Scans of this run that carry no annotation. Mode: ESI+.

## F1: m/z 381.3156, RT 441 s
major (over 25%): 69.0705	81.0704	93.0703	95.0860	105.0702	107.0859	109.1014	119.0858	121.1014	133.1015	135.1168	145.1014	147.1168	149.1324	159.1169	161.1323	163.1480	173.1326	187.1482	189.1636
minor (up to 25%): 123.1169	381.3130

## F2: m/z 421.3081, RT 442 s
major (over 25%): 57.0706	69.0705	71.0861	81.0705	89.0600	93.0701	95.0860	105.0703	107.0860	109.1016	119.0860	121.1015	123.1170	133.1015	135.1170	145.1015	147.1170	149.1327	159.1169	165.0907	173.1328	201.1642

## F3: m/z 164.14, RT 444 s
major (over 25%): 113.9640	131.9743	164.1434
minor (up to 25%): 72.9377	90.9482	107.0859

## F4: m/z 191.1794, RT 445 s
major (over 25%): 95.0859	107.0858	121.1013	135.1168	191.1794
minor (up to 25%): 69.0705	81.0704	83.0860	93.0703	97.1014	109.1014	117.9600	118.9676	123.1171	133.9908	136.1201	137.9623	149.1325	151.9412	159.9700	160.9778	168.9802

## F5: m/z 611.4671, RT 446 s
major (over 25%): 67.0548	69.0705	79.0547	81.0703	91.0544	93.0702	95.0858	105.0701	107.0858	109.1014	119.0857	121.1012	131.0854	133.1012	135.1167	145.1010	147.1167	159.1168	161.1323	171.1167	173.1322	259.2053

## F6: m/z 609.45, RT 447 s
major (over 25%): 55.0549	67.0548	69.0704	79.0548	81.0703	93.0701	95.0859	105.0701	107.0858	109.1013	119.0857	121.1012	131.0851	133.1012	145.1012	147.1166	157.1007	159.1168	171.1165	185.1324	197.1323	609.4497

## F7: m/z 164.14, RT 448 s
major (over 25%): 113.9638	131.9742	164.1432
minor (up to 25%): 72.9376	90.9480

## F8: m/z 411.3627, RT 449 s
major (over 25%): 81.0704	93.0702	95.0859	107.0858	109.1014	121.1012	123.1169	133.1010	135.1167	147.1168	149.1324	161.1321	163.1479	175.1479	189.1635	203.1799	215.1791
minor (up to 25%): 69.0704	119.0856	177.1638	187.1481	201.1637

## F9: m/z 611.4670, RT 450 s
major (over 25%): 67.0548	69.0705	79.0547	81.0704	93.0702	95.0859	105.0702	107.0857	109.1013	119.0857	121.1013	131.0854	133.1011	135.1168	145.1010	147.1167	157.1011	159.1169	161.1322	171.1167	173.1322	259.2052

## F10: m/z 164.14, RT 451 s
major (over 25%): 113.9638	164.1433
minor (up to 25%): 72.9376	90.9480	131.9742

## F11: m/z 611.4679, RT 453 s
major (over 25%): 55.0550	67.0548	69.0705	79.0548	81.0704	83.0858	93.0702	95.0858	105.0700	107.0858	109.1014	119.0856	121.1013	131.0855	133.1012	135.1170	145.1009	147.1171	159.1167	161.1329	173.1323
minor (up to 25%): 185.1325

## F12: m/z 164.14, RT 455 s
major (over 25%): 113.9638	164.1433
minor (up to 25%): 72.9376	90.9481	131.9742

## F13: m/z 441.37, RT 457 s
major (over 25%): 69.0704	81.0703	83.0859	93.0703	95.0859	107.0858	109.1015	119.0857	121.1014	123.1169	133.1013	135.1168	147.1168	149.1327	161.1326	189.1636	191.1795	203.1795	204.1830
minor (up to 25%): 57.0706	145.1010	175.1478

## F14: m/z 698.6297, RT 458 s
major (over 25%): 60.0450	81.0703	95.0858	109.1014	262.2525	280.2637
minor (up to 25%): 55.0549	57.0705	67.0548	69.0704	79.0546	83.0860	91.0544	93.0702	97.1013	105.0699	107.0854	119.0856	121.1011	123.1171	133.1011	298.2752

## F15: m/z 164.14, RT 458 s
major (over 25%): 113.9638	164.1432
minor (up to 25%): 72.9376	90.9481	131.9742

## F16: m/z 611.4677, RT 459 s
major (over 25%): 55.0548	67.0548	69.0704	79.0547	81.0703	83.0859	93.0702	95.0858	105.0701	107.0858	109.1014	119.0857	121.1013	131.0855	133.1012	135.1169	145.1012	147.1165	157.1007	159.1167	171.1165	173.1327

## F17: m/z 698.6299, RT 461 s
major (over 25%): 60.0450	67.0548	81.0703	95.0859	262.2526	280.2634
minor (up to 25%): 55.0549	57.0705	69.0705	71.0860	79.0547	83.0860	93.0702	97.1016	105.0701	107.0857	109.1013	119.0856	121.1013	123.1169	133.1012	298.2740

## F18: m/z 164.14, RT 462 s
major (over 25%): 72.9376	113.9638	131.9742	164.1432
minor (up to 25%): 90.9480

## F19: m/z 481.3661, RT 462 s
major (over 25%): 81.0704	89.0601	93.0701	95.0858	109.1014	121.1013	481.3663
minor (up to 25%): 69.0704	87.0446	105.0699	107.0857	119.0856	123.1171	133.0862	133.1012	135.1167	145.1013	147.1167	149.1325	159.1165	161.1329	173.1331

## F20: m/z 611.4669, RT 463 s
major (over 25%): 55.0549	67.0548	69.0704	79.0547	81.0703	83.0860	93.0702	95.0859	105.0701	107.0858	109.1015	119.0857	121.1011	131.0856	133.1011	145.1012	159.1165	171.1169	173.1324	185.1325	255.2318	283.2629

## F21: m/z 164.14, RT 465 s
major (over 25%): 72.9377	113.9639	131.9743	164.1433
minor (up to 25%): 90.9481

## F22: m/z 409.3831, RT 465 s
major (over 25%): 69.0704	81.0704	95.0859	107.0858	109.1014	121.1013	123.1170	135.1168	137.1324	147.1167	149.1324	161.1324	163.1481	191.1794	203.1792
minor (up to 25%): 83.0860	93.0702	119.0856	133.1012	175.1480	189.1637	257.2262

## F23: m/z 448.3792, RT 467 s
major (over 25%): 67.0548	69.0704	81.0704	93.0704	95.0859	105.0702	107.0858	109.1015	119.0859	121.1014	123.1169	133.1008	135.1169	147.1166	159.1167	161.1326	173.1325
minor (up to 25%): 57.0705	83.0860	145.1012	149.1328	175.1483

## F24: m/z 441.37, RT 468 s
major (over 25%): 69.0705	81.0704	93.0704	95.0859	105.0702	107.0858	109.1014	119.0856	121.1013	123.1170	133.1013	135.1169	147.1167	149.1324	159.1170	161.1325	203.1793
minor (up to 25%): 67.0548	83.0860	187.1483	189.1638	191.1795

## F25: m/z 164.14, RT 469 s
major (over 25%): 72.9376	113.9638	131.9742	164.1432
minor (up to 25%): 90.9480

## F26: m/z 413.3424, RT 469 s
major (over 25%): 69.0704	81.0703	93.0702	95.0859	105.0701	107.0858	109.1013	119.0856	121.1013	123.1169	133.1011	135.1167	145.1010	147.1166	149.1324	159.1167	161.1322	175.1479
minor (up to 25%): 67.0548	173.1326	187.1478	201.1633

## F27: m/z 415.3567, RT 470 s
major (over 25%): 69.0704	81.0703	93.0702	95.0858	105.0700	107.0857	109.1013	111.1169	119.0856	121.1012	123.1167	133.1010	135.1167	147.1166	149.1322	159.1165	161.1323	173.1322	175.1479	189.1636
minor (up to 25%): 67.0548	163.1477

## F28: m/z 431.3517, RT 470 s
major (over 25%): 69.0704	81.0703	93.0702	95.0858	99.0443	105.0700	107.0856	109.1013	111.1169	119.0854	121.1011	123.1169	133.1011	135.1167	147.1165	149.1323	161.1322	167.0702	173.1321	311.2943
minor (up to 25%): 141.0910	159.1170

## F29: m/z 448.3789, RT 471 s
major (over 25%): 67.0548	69.0704	81.0703	93.0703	95.0858	105.0701	107.0858	109.1013	119.0857	121.1014	133.1010	135.1167	147.1168	159.1165	161.1324
minor (up to 25%): 55.0548	57.0706	79.0546	91.0546	123.1168	145.1012	149.1322

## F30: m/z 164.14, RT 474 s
major (over 25%): 72.9377	113.9639	164.1433
minor (up to 25%): 90.9481	131.9743

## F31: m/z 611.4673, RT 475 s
major (over 25%): 67.0548	69.0704	79.0547	81.0703	91.0546	93.0702	95.0859	105.0701	107.0857	109.1013	119.0856	121.1012	131.0855	133.1011	135.1168	145.1011	147.1166	159.1166	161.1322	173.1323	259.2053	283.2627

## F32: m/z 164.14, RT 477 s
major (over 25%): 113.9639	164.1433
minor (up to 25%): 72.9377	90.9481	131.9742

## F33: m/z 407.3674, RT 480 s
major (over 25%): 69.0704	81.0703	93.0702	95.0858	107.0858	109.1013	119.0855	121.1013	123.1168	133.1011	135.1167	147.1168	149.1323	159.1167	161.1324	173.1324	175.1482	187.1481	407.3672
minor (up to 25%): 83.0860	137.1322	145.1009

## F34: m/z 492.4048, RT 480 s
major (over 25%): 55.0549	67.0548	69.0704	79.0547	81.0703	91.0548	93.0703	95.0859	105.0702	107.0857	109.1013	119.0857	121.1011	133.1012	135.1170
minor (up to 25%): 83.0860	145.1010	147.1166	149.1326	159.1165	173.1328	187.1483

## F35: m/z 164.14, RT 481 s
major (over 25%): 113.9639	164.1434
minor (up to 25%): 72.9377	90.9481	131.9743

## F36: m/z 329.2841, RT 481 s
major (over 25%): 69.0705	81.0704	93.0703	95.0859	105.0703	107.0858	109.0651	109.1014	119.0856	121.1014	123.1169	133.1013	135.1168	147.1167	149.1326	161.1326	163.1481	187.1478	311.2729	329.2826
minor (up to 25%): 173.1325	175.1475

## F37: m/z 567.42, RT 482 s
major (over 25%): 81.0704	93.0703	95.0859	105.0702	107.0858	109.1014	119.0857	121.1013	131.0856	133.1012	143.0855	145.1012	147.1168	157.1011	159.1168	169.1011	171.1168	173.1325	183.1168	185.1324	197.1325	209.1324

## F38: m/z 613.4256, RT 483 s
major (over 25%): 81.0704	93.0703	95.0859	105.0702	107.0859	109.1014	119.0857	121.1014	131.0856	133.1013	135.1170	143.0856	145.1012	147.1168	157.1012	159.1168	171.1168	173.1324
minor (up to 25%): 67.0548	169.1013	197.1328	209.1324

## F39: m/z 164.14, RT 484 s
major (over 25%): 113.9639	164.1434
minor (up to 25%): 72.9377	90.9481	131.9743

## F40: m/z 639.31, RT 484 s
major (over 25%): 560.2744	561.2775
minor (up to 25%): 283.2630	311.2945	423.2498	460.2166	473.2316	474.2374	475.2420	486.2390	487.2415	500.2165	504.2489	516.2477	532.2470	550.2913	551.2946	559.2709	562.2812	588.2687	589.2720	620.2938

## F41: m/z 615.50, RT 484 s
major (over 25%): 55.0550	67.0549	69.0705	81.0704	83.0861	93.0704	95.0859	97.1017	105.0704	107.0859	109.1015	119.0858	121.1015	131.0858	133.1013	135.1171	145.1012	147.1167	149.1325	159.1170	161.1325	173.1325

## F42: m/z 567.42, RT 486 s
major (over 25%): 81.0703	93.0702	95.0858	105.0701	107.0857	109.1013	119.0855	121.1012	131.0854	133.1010	135.1167	143.0853	145.1010	147.1166	157.1010	159.1167	169.1008	171.1164	173.1322	183.1166	185.1325	197.1322

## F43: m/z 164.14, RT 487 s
major (over 25%): 113.9640	164.1435
minor (up to 25%): 72.9378	90.9482	122.0716	131.9744

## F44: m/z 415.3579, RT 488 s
major (over 25%): 69.0705	81.0705	93.0704	95.0860	105.0703	107.0859	109.1015	119.0857	121.1014	123.1170	133.1014	135.1169	147.1169	149.1327	161.1326	175.1485
minor (up to 25%): 67.0549	83.0861	97.1016	159.1168	173.1326	189.1637

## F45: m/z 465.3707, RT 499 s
major (over 25%): 57.0705	67.0548	69.0704	81.0703	89.0600	93.0701	95.0859	105.0702	107.0860	109.1014	119.0858	121.1011	123.1170	133.1010	135.1167	147.1166	159.1169	161.1327	171.1165	173.1325	465.3767
minor (up to 25%): 149.1327

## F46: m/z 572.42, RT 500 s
major (over 25%): 572.4216
minor (up to 25%): 81.0702	89.0601	95.0858	287.1464

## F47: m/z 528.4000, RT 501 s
major (over 25%): 528.3954
minor (up to 25%): 89.0602	243.1200

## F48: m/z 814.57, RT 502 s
major (over 25%): 535.2704	536.2739
minor (up to 25%): 447.2176	461.2336	462.2380	507.2777	508.2802	534.2631	537.2773

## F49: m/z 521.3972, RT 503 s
major (over 25%): 311.2943	521.3967
minor (up to 25%): 80.0238	95.0860	148.0861	421.3087	489.3701

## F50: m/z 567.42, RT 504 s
major (over 25%): 81.0705	93.0704	95.0861	105.0703	107.0859	109.1016	119.0858	121.1015	131.0857	133.1013	135.1171	143.0857	145.1013	147.1171	157.1013	159.1169	171.1169	173.1326	185.1326	197.1325	209.1326	311.2945

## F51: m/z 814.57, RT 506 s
major (over 25%): 535.2713	536.2749
minor (up to 25%): 447.2174	461.2342	462.2382	507.2794	508.2816	534.2642	537.2784

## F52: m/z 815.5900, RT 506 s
major (over 25%): 535.2709	536.2747	537.2778
minor (up to 25%): 317.2094	461.2344	462.2378	507.2823	508.2810	521.3103	534.2639

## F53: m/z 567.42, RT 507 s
major (over 25%): 63.9523	81.0704	93.0703	95.0860	105.0702	107.0859	109.1015	119.0858	121.1014	131.0858	133.1013	135.1166	143.0859	145.1013	147.1169	157.1012	159.1170	171.1167	197.1325	209.1328	311.2946
minor (up to 25%): 173.1328

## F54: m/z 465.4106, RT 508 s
major (over 25%): 69.0705	81.0704	93.0703	95.0860	105.0702	107.0859	109.1015	119.0858	121.1014	123.1171	133.1013	135.1170	145.1013	147.1170	149.1325	159.1168	161.1325	173.1324	175.1483	187.1482	189.1640
minor (up to 25%): 163.1483

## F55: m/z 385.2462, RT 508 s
major (over 25%): 102.0124	160.9951	273.1203	385.2453
minor (up to 25%): 57.0706	71.0862	118.9734	274.1226

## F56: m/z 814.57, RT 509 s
major (over 25%): 535.2708	536.2744
minor (up to 25%): 447.2176	461.2338	462.2377	507.2780	508.2815	534.2636	537.2776

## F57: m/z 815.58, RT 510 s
major (over 25%): 535.2697	536.2740	537.2771
minor (up to 25%): 448.2208	461.2340	462.2375	507.2851	508.2812	534.2632

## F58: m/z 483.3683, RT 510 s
major (over 25%): 483.3665
minor (up to 25%): 69.0706	81.0705	83.0860	89.0602	93.0704	95.0860	105.0704	107.0860	109.1016	111.1173	119.0859	121.1016	123.1171	133.0862	133.1013	135.1171	147.1172	149.1324	161.1326	163.1488	173.1324

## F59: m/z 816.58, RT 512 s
major (over 25%): 535.2695	536.2734	537.2771
minor (up to 25%): 462.2375	463.2398	508.2829	509.2834	534.2634	538.2802

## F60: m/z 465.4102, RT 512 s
major (over 25%): 63.9147	69.0706	81.0705	93.0704	95.0861	105.0705	107.0860	109.1016	119.0861	121.1015	123.1172	133.1015	135.1171	147.1169	149.1327	159.1172	161.1329	173.1330
minor (up to 25%): 83.0864	145.1013	163.1483	175.1483

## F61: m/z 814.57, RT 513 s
major (over 25%): 535.2705	536.2739
minor (up to 25%): 447.2172	461.2333	462.2384	507.2784	508.2806	534.2631	537.2775

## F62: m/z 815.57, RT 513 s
major (over 25%): 535.2689	536.2732	537.2762
minor (up to 25%): 461.2331	462.2368	507.2828	508.2798	534.2626

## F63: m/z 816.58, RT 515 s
major (over 25%): 535.2682	536.2728	537.2765
minor (up to 25%): 448.2205	462.2364	463.2396	508.2824	509.2833	534.2631	538.2797

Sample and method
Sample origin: Euphorbiaceae
Acquired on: Q-Exactive Plus
Preparation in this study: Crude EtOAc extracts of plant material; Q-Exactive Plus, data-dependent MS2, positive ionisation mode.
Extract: ethyl acetate
Setting: New Caledonia
Method: Q-Exactive Plus, ddMS2, positive mode
Material: plant crude extract
Dataset: New Caledonian Euphorbiaceae part1
Keywords: euphorbiaceae, new-caledonia
